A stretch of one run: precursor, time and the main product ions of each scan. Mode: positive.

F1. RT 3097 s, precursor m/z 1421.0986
++++, over 60%: 718.757 901.847 | +++, 25 to 60%: 703.793 | ++, 5 to 25%: 717.828 732.780

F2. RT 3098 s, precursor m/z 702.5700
++++, over 60%: 600.337 642.782 | +++, 25 to 60%: 685.959 | ++, 5 to 25%: 142.927 227.111 228.252 238.770 241.130 254.787 314.698 316.948 328.945 342.110 362.379 456.128 473.327 508.872 548.528 555.150 592.487 601.036 649.450 668.467 | +, up to 5%: 617.461

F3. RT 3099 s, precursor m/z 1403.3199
++++, over 60%: 703.718 883.688 1261.139 | +++, 25 to 60%: 311.353 685.805 700.751 769.797 1004.316 1062.600 1327.304 1392.307 | ++, 5 to 25%: 330.670 541.846 594.972 644.277 680.098 687.572 797.178 943.146 1056.859 1121.563 1156.634 1228.306 1252.602 1339.586 1344.553 1349.223 1352.005

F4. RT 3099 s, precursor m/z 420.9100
++++, over 60%: 111.050 276.268 404.455 | +++, 25 to 60%: 169.049 197.221 259.876 321.323 324.936 351.753 356.425 362.778 386.283 | ++, 5 to 25%: 84.066 197.942 284.833 366.148 375.663 376.805 413.012

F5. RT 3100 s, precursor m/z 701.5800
++++, over 60%: 184.148 363.427 683.828 | +++, 25 to 60%: 560.770 642.759 | ++, 5 to 25%: 297.011 364.300 388.401 430.247 492.971 495.347 501.456 520.809 521.814 538.736 539.784 559.831 584.964 627.711 643.663 669.841 684.849 | +, up to 5%: 335.406 390.880 585.589

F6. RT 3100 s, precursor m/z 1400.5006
++++, over 60%: 1225.374 | +++, 25 to 60%: 1365.433 | ++, 5 to 25%: 283.336 336.281 349.339 352.364 369.269 435.099 441.540 603.298 708.388 727.091 749.671 786.647 822.520 880.894 928.899 982.106 999.055 1021.907 1038.883 1195.728 1201.429 1217.370 1224.204 1350.084 1383.788 1387.342

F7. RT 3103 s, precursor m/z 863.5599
++++, over 60%: 845.852 | +++, 25 to 60%: 521.707 603.721 732.839 | ++, 5 to 25%: 520.796 539.808 638.001 730.850 731.830 846.736 | +, up to 5%: 604.589 678.892

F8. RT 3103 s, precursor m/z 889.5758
++++, over 60%: 629.755 706.887 758.842 | +++, 25 to 60%: 757.792 871.910 | ++, 5 to 25%: 581.569 603.820 607.650 630.541 703.955 705.081 705.943 756.720 770.890 831.154 | +, up to 5%: 368.441 628.944 789.030

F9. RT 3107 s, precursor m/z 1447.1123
++++, over 60%: 744.777 927.859 | +++, 25 to 60%: 703.777 | ++, 5 to 25%: 758.877

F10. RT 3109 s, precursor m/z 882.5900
++++, over 60%: 824.979 | +++, 25 to 60%: 312.796 706.815 847.435 865.057 866.037 | ++, 5 to 25%: 290.335 301.248 305.381 326.339 440.719 542.490 558.935 572.852 574.685 598.607 602.745 612.777 681.362 754.903 757.602 782.782 789.011 806.869 832.954 852.045 853.088 864.041

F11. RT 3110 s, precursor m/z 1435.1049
++++, over 60%: 706.781 730.795 | +++, 25 to 60%: 707.757 731.785 | ++, 5 to 25%: 706.013 720.785 732.761 744.789 745.850 889.877 913.903 914.872 915.893 916.884 | +, up to 5%: 704.863 721.828

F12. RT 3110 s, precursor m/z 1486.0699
++++, over 60%: 730.768 756.783 965.834 | +++, 25 to 60%: 782.823 966.914 | ++, 5 to 25%: 703.799 704.797 706.910 744.781 770.831 780.811 783.831 796.900 1427.500 | +, up to 5%: 939.986

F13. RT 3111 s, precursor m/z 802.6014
++++, over 60%: 184.193 603.777 743.806 784.955 | +++, 25 to 60%: 617.797 | ++, 5 to 25%: 185.163 504.568 547.730 619.667 683.835 744.888 766.982 768.831 785.987 792.708 | +, up to 5%: 616.892 714.815

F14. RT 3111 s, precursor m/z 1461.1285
++++, over 60%: 706.746 756.765 | +++, 25 to 60%: 707.763 757.796 | ++, 5 to 25%: 720.816 730.799 731.771 732.768 770.823 771.774 889.858 939.854 940.936 1403.418 | +, up to 5%: 941.877

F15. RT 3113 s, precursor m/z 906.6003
++++, over 60%: 848.902 889.044 | +++, 25 to 60%: 429.429 830.860 888.283 890.047 | ++, 5 to 25%: 246.096 309.349 310.257 427.400 444.884 456.560 553.936 624.614 636.683 637.804 639.776 650.389 691.931 707.830 710.053 718.998 740.880 762.828 766.690 779.873 829.875 870.076

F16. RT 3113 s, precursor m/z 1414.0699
++++, over 60%: 706.794 707.756 | ++, 5 to 25%: 708.750 720.785 721.781 890.887 | +, up to 5%: 889.901 1354.399

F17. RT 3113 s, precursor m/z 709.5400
++++, over 60%: 184.073 | +++, 25 to 60%: 185.077 | ++, 5 to 25%: 124.999 186.077

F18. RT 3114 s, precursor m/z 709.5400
++++, over 60%: 184.161 | +++, 25 to 60%: 185.115 | ++, 5 to 25%: 186.139

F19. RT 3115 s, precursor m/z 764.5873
++++, over 60%: 579.740 706.770 | ++, 5 to 25%: 577.833 578.759

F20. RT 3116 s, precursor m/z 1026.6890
++++, over 60%: 540.718 | +++, 25 to 60%: 864.903 | ++, 5 to 25%: 522.787 702.897 864.265

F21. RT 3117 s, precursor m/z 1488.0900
++++, over 60%: 706.782 782.828 | ++, 5 to 25%: 720.794 730.793 731.789 756.871 757.794 781.921 783.796 796.844 965.922 1429.497 | +, up to 5%: 707.778 732.798 758.773 780.846 889.996

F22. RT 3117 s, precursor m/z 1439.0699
++++, over 60%: 706.752 707.752 731.775 732.739 | +++, 25 to 60%: 708.742 730.769 | ++, 5 to 25%: 709.813 720.773 721.778 722.849 733.744 744.793 745.833 746.755 914.962 915.879 1379.331

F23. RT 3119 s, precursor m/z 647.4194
++++, over 60%: 591.358 647.420 | +++, 25 to 60%: 535.295 | ++, 5 to 25%: 479.234

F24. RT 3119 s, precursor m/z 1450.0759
++++, over 60%: 706.730 744.774 | ++, 5 to 25%: 720.881 758.779 927.920 | +, up to 5%: 889.972 1391.378

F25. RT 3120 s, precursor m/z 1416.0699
++++, over 60%: 707.812 708.787 | +++, 25 to 60%: 706.814 709.781 | ++, 5 to 25%: 710.832 720.781 721.818 722.800 723.828 891.906 1356.373 | +, up to 5%: 891.040 892.864

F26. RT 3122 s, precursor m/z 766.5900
++++, over 60%: 184.073 | +++, 25 to 60%: 146.981 583.469 | ++, 5 to 25%: 90.114 105.876 113.935 155.017 185.074 286.791 436.838 527.679 561.485 569.276 624.365 707.479 | +, up to 5%: 444.500 609.912

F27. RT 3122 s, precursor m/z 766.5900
++++, over 60%: 707.662 708.772 | ++, 5 to 25%: 579.860 581.803 583.614 625.792 749.760 | +, up to 5%: 580.766 748.849

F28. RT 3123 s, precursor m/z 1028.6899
++++, over 60%: 540.730 541.727 542.683 866.916 | +++, 25 to 60%: 523.688 703.734 704.750 | ++, 5 to 25%: 522.741 524.824 702.641 864.839 865.848 1011.104

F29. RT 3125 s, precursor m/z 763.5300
++++, over 60%: 184.073 | +++, 25 to 60%: 578.521 | ++, 5 to 25%: 185.077

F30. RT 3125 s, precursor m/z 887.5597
++++, over 60%: 184.073 | +++, 25 to 60%: 341.305 | ++, 5 to 25%: 94.983 113.127 275.822 283.018 343.259 391.001 398.037 562.965 576.639 627.538 695.093 704.821 708.678 851.305

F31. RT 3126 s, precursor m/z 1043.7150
++++, over 60%: 730.781 | ++, 5 to 25%: 409.674 788.680 844.695 871.619 903.004 1012.037 1025.925 1027.209 | +, up to 5%: 659.758 800.133 873.046 969.886 1003.493

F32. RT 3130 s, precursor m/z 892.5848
++++, over 60%: 706.973 875.041 880.379 | +++, 25 to 60%: 554.699 599.728 632.807 835.116 876.056 | ++, 5 to 25%: 246.181 307.321 533.610 537.547 556.812 597.374 635.208 637.807 652.617 655.666 707.738 724.332 727.824 744.393 762.062 780.983 794.987 810.913 853.069 860.927

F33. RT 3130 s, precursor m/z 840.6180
++++, over 60%: 655.770 709.869 | +++, 25 to 60%: 184.141 654.830 707.833 708.892 782.840 | ++, 5 to 25%: 459.365 554.663 590.871 653.980 656.845 706.927 790.862 805.934 808.727 822.822 823.845 | +, up to 5%: 504.703 764.283 787.774

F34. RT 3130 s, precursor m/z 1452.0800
++++, over 60%: 706.775 707.776 744.766 745.796 | +++, 25 to 60%: 708.750 746.856 | ++, 5 to 25%: 720.804 721.832 758.860 759.803 1392.481 1393.486 1446.419 | +, up to 5%: 890.815 929.024

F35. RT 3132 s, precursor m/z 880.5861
++++, over 60%: 309.374 820.863 822.964 862.937 863.958 | +++, 25 to 60%: 256.029 284.332 448.074 482.546 513.549 539.821 556.651 557.675 571.126 590.769 618.734 625.906 640.724 681.769 831.954 836.148 841.348 845.044 849.031 865.872 | ++, 5 to 25%: 582.613 649.006 837.015

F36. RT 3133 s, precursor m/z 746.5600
++++, over 60%: 184.172 | ++, 5 to 25%: 185.175 186.231 686.754 687.689

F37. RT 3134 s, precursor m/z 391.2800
++++, over 60%: 149.087 279.230 | +++, 25 to 60%: 113.134 | ++, 5 to 25%: 167.122 261.124

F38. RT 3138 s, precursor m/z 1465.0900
++++, over 60%: 707.805 757.843 758.830 | +++, 25 to 60%: 706.819 708.815 756.839 | ++, 5 to 25%: 709.853 720.826 721.845 722.900 759.829 770.842 771.872 772.881 940.931 941.972 1405.491 | +, up to 5%: 890.925

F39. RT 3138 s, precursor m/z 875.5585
++++, over 60%: 690.909 744.816 | +++, 25 to 60%: 615.744 758.812 843.868 | ++, 5 to 25%: 603.737 609.821 690.006 706.942 757.931 788.828 858.024 858.954 | +, up to 5%: 745.626 840.101 857.183

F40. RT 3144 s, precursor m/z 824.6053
++++, over 60%: 184.073 | ++, 5 to 25%: 117.138 118.141 120.966 222.013 255.232 | +, up to 5%: 124.036 124.999

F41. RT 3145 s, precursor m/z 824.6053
++++, over 60%: 707.808 | ++, 5 to 25%: 639.872 683.873 706.850 765.755 792.923 806.925 | +, up to 5%: 184.142 603.864 723.769

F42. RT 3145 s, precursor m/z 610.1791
++++, over 60%: 355.069 | +++, 25 to 60%: 221.084 285.009 | ++, 5 to 25%: 149.044 167.055 184.073 239.094 281.050 299.061 340.356 344.975 400.983 415.036 418.994 | +, up to 5%: 591.665

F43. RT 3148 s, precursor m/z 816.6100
++++, over 60%: 184.177 631.818 | ++, 5 to 25%: 629.940 630.782 798.841 | +, up to 5%: 731.885 758.824

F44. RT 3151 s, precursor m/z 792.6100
++++, over 60%: 605.764 607.809 774.850 | +++, 25 to 60%: 606.681 733.693 734.842 | ++, 5 to 25%: 184.158 522.731 573.766 604.787 609.646 626.009 651.770 705.828 706.756 707.956 | +, up to 5%: 352.763 418.504 586.215 603.886

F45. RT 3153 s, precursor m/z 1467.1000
++++, over 60%: 733.818 734.782 | +++, 25 to 60%: 732.842 | ++, 5 to 25%: 735.766 746.777 747.821 748.822 916.901 917.890 1407.365

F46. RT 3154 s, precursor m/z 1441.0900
++++, over 60%: 707.814 708.795 733.827 734.811 | +++, 25 to 60%: 706.808 732.804 | ++, 5 to 25%: 709.797 720.844 721.832 722.848 735.787 746.846 747.851 748.803 890.903 891.903 1381.536 | +, up to 5%: 916.989 917.898

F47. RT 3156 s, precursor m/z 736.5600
++++, over 60%: 184.073 | +++, 25 to 60%: 185.076 186.077 | ++, 5 to 25%: 187.081

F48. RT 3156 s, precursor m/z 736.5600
++++, over 60%: 184.121 | +++, 25 to 60%: 185.100 186.123 | ++, 5 to 25%: 187.101 595.717 693.766

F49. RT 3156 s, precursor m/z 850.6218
++++, over 60%: 184.073 | +++, 25 to 60%: 290.078 | ++, 5 to 25%: 117.138 118.142 185.076

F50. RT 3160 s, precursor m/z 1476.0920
++++, over 60%: 732.778 744.736 | ++, 5 to 25%: 746.795 758.791 915.835 927.934 1109.856 1110.860 | +, up to 5%: 1417.367

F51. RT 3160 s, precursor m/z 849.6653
++++, over 60%: 117.138 184.073 | ++, 5 to 25%: 118.142

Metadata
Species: Homo sapiens
Instrument: LTQ Orbitrap Velos
Sample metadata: treatment: icMERS-CoV infection; time: 12 h; method: lipidomics LC-MS/MS positive mode, HSS T3 column, LTQ Orbitrap Velos; material: primary human airway epithelial cells
Dataset: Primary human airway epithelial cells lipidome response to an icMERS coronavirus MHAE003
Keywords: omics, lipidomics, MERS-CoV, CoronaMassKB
